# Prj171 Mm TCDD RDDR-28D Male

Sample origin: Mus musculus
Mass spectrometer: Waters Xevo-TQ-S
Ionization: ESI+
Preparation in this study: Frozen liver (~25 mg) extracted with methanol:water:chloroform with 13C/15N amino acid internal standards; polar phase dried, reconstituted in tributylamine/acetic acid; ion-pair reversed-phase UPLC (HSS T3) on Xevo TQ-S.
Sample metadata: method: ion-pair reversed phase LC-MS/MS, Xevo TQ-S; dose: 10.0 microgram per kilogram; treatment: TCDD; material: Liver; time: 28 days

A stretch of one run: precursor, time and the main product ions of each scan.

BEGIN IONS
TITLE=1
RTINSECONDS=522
150.100 100
156.100 34
194.000 9
208.000 6
END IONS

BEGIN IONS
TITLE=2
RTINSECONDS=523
150.100 100
156.100 27
194.000 10
208.000 7
END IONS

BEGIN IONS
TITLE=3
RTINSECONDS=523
150.100 100
156.100 36
194.000 19
208.000 8
END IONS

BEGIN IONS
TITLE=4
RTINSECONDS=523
150.100 100
156.100 37
194.000 19
208.000 4
END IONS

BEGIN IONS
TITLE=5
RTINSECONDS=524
150.100 100
156.100 34
194.000 18
208.000 5
END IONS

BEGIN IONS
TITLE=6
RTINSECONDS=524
150.100 100
156.100 26
194.000 21
END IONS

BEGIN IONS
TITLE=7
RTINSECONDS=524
150.100 100
156.100 39
194.000 24
208.000 3
END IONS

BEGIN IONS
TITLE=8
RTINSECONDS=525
150.100 100
156.100 45
194.000 27
208.000 5
END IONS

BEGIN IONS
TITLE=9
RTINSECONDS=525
150.100 100
156.100 53
194.000 31
208.000 3
END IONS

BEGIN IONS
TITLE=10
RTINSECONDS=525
150.100 100
156.100 26
194.000 20
END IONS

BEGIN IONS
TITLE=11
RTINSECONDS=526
150.100 100
156.100 24
194.000 25
END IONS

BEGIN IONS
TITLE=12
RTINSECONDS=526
150.100 100
156.100 22
194.000 29
208.000 11
END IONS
